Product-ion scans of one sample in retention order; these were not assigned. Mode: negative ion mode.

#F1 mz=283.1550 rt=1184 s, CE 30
m/z 283.199 1, 283.264 100, 283.346 1.

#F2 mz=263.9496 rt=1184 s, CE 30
m/z 64.012 83, 106.091 100, 123.021 85, 132.168 83.

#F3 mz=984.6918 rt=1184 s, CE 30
m/z 114.069 39, 156.817 36, 267.234 49, 269.250 52, 281.250 100, 282.254 71, 283.264 51, 330.154 42, 349.960 36, 446.929 42, 567.518 38, 673.692 41.

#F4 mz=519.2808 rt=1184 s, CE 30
m/z 59.014 100, 69.917 55, 207.109 54, 278.341 65.

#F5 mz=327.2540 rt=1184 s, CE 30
m/z 57.035 29, 59.014 77, 64.815 30, 79.228 28, 83.156 34, 102.591 34, 256.530 31, 327.257 100.

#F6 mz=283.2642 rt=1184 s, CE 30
m/z 283.198 1, 283.264 100, 283.330 1, 283.346 1.

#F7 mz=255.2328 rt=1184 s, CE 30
m/z 255.124 1, 255.163 1, 255.199 6, 255.233 100.

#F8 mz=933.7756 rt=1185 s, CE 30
m/z 255.234 100, 415.010 36, 604.161 37, 772.588 50.

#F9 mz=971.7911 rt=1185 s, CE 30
m/z 281.249 100, 282.254 73, 571.182 47, 912.444 43.

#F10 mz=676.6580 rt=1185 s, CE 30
m/z 218.860 3, 223.206 22, 249.223 19, 252.234 3, 391.395 21, 408.422 19, 409.405 12, 434.361 4, 434.437 90, 435.441 8, 450.432 12, 628.639 7, 644.643 12, 646.651 21, 676.661 100.

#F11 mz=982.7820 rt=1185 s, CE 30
m/z 241.217 18, 267.234 61, 268.237 23, 269.248 28, 270.255 21, 281.249 100, 282.251 23.

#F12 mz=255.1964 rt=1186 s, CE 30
m/z 255.162 1, 255.199 5, 255.233 100.

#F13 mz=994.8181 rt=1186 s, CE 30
m/z 267.232 25, 269.250 6, 279.233 22, 280.236 4, 281.209 5, 281.249 100, 282.253 7, 405.277 5, 712.565 5, 730.576 4, 994.813 51.

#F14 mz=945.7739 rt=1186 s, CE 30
m/z 372.451 83, 401.891 100.

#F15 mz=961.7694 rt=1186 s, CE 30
m/z 111.117 54, 277.089 48, 283.266 100.

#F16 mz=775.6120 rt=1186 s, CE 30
m/z 152.996 16, 194.063 8, 303.233 19, 304.235 8, 305.248 70, 306.252 23, 474.219 8, 715.592 100, 716.596 21.

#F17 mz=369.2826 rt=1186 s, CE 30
m/z 59.014 14, 84.109 12, 99.009 19, 369.283 100.

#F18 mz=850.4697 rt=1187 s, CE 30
m/z 89.915 95, 113.860 89, 303.813 100.

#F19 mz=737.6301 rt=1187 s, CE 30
m/z 223.208 7, 224.211 5, 249.222 5, 286.248 4, 342.054 4, 392.398 4, 408.425 4, 409.419 6, 410.407 4, 434.437 18, 435.438 23, 600.625 4, 645.641 9, 647.651 11, 676.661 12, 677.519 4, 677.664 100, 678.661 5.

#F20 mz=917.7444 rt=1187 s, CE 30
m/z 97.361 38, 98.891 34, 277.220 64, 279.234 100.

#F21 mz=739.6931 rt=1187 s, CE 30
m/z 145.088 56, 301.218 100, 679.659 93.

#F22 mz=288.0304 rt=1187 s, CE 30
m/z 59.014 100, 185.963 6, 203.973 11, 227.973 17, 228.980 4.

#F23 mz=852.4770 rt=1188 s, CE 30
m/z 131.867 94, 192.194 100, 246.575 98.

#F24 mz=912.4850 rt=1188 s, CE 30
m/z 121.029 100.

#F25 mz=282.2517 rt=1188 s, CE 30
m/z 59.544 7, 75.501 8, 86.198 6, 95.620 7, 282.252 100.

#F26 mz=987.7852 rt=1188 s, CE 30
m/z 152.235 82, 249.396 76, 254.686 87, 295.261 100, 910.590 92.

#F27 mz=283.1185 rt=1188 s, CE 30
m/z 282.251 1, 283.198 1, 283.264 100, 283.347 1.

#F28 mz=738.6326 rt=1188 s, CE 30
m/z 152.996 23, 155.888 17, 184.775 17, 313.755 21, 321.840 17, 435.514 18, 678.659 100.

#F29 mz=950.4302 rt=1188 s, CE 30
m/z 100.933 100, 158.976 42, 180.051 11, 182.114 11, 283.264 88, 284.268 49, 314.713 12, 665.671 24.

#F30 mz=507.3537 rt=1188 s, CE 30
m/z 59.014 100, 61.988 69, 124.103 32, 305.764 32, 370.159 35, 372.031 32.

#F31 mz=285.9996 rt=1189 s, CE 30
m/z 59.014 100, 225.979 14.

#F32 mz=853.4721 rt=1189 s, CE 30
m/z 361.127 87, 522.233 81, 642.497 86, 665.202 100.

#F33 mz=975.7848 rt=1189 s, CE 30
m/z 133.178 99, 331.156 100, 340.715 83, 649.233 91.

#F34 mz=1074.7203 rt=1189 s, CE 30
m/z 279.232 8, 283.265 100, 284.270 8, 323.314 8, 587.694 8, 953.901 9.

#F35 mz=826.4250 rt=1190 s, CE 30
m/z 148.984 100, 319.217 87, 442.179 75.

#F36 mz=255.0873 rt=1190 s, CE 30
m/z 255.163 1, 255.199 6, 255.233 100.

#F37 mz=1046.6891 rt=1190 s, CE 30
m/z 117.071 21, 216.803 17, 255.232 100, 295.265 45, 297.279 30, 297.952 23, 303.234 35, 305.250 51, 862.357 17.

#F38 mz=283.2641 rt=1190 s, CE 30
m/z 283.198 1, 283.264 100, 283.347 1.

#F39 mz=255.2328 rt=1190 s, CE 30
m/z 255.123 1, 255.162 1, 255.199 5, 255.233 100.

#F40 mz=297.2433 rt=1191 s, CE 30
m/z 118.106 5, 297.244 100.

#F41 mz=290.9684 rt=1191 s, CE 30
m/z 59.014 10, 61.988 100, 127.002 6, 224.813 4.

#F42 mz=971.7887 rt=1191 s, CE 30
m/z 114.452 67, 257.520 84, 281.249 100, 295.433 88.

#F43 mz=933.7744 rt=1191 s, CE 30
m/z 130.823 72, 358.123 81, 493.858 100.

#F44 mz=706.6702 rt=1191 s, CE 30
m/z 203.137 8, 348.987 7, 436.413 11, 452.411 10, 463.433 7, 478.867 9, 533.027 7, 658.656 10, 706.673 100.

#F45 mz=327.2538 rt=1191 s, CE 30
m/z 53.589 28, 57.294 30, 57.567 23, 59.014 43, 78.735 30, 291.502 25, 309.244 37, 327.256 100.

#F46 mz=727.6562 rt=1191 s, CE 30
m/z 94.995 46, 279.234 86, 281.249 100, 325.786 50, 335.095 51, 459.413 50, 667.665 86, 669.356 62.

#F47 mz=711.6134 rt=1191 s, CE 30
m/z 118.736 47, 125.219 48, 136.371 48, 168.882 49, 171.775 59, 267.654 58, 651.616 100.

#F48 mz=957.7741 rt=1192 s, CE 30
m/z 552.612 81, 735.074 91, 789.164 100.

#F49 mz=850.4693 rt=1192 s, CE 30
m/z 166.776 74, 395.676 94, 756.981 100, 800.533 79.

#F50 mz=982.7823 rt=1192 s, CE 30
m/z 241.218 3, 253.217 19, 255.232 22, 267.233 75, 267.271 3, 268.236 5, 269.249 31, 281.209 4, 281.249 100, 282.251 11, 283.264 10, 295.264 7, 406.275 4, 712.529 3, 718.550 4, 982.791 68.

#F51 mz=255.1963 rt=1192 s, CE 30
m/z 173.045 9, 255.199 100.

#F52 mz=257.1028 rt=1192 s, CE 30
m/z 60.954 40, 257.104 100.

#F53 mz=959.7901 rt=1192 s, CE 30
m/z 102.403 100, 123.675 86, 128.672 88, 155.429 87.

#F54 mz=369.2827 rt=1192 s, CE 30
m/z 50.961 9, 59.014 24, 81.036 9, 99.009 23, 143.173 11, 226.072 11, 227.773 9, 369.283 100.

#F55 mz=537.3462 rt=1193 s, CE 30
m/z 59.014 80, 150.182 29, 171.899 32, 303.905 32, 397.759 31, 477.328 100.

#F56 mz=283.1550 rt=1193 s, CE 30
m/z 282.253 1, 283.198 1, 283.264 100.

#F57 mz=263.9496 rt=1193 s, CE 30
m/z 68.438 76, 95.729 77, 112.838 96, 180.014 78, 198.374 100, 243.493 91.

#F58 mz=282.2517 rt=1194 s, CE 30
m/z 60.072 6, 70.001 7, 85.995 5, 86.962 6, 154.166 6, 231.111 6, 282.251 100.

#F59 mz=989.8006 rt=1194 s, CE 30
m/z 277.218 100, 434.654 34, 493.442 46, 610.275 38, 759.811 40, 974.786 40.

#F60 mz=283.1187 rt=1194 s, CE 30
m/z 282.252 1, 283.199 1, 283.264 100.

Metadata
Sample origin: Caenorhabditis elegans
Mass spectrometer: Thermo Orbitrap ID-X Tribrid
Study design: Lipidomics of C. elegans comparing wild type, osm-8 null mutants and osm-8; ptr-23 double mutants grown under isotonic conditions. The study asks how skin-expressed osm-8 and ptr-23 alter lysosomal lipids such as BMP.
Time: day 1 adult
Material: whole worms (day 1 adults)
Genotype: wild type
Medium: NGM plates with OP50, 51 mM NaCl
Method: negative mode lipidomics, C18
Project: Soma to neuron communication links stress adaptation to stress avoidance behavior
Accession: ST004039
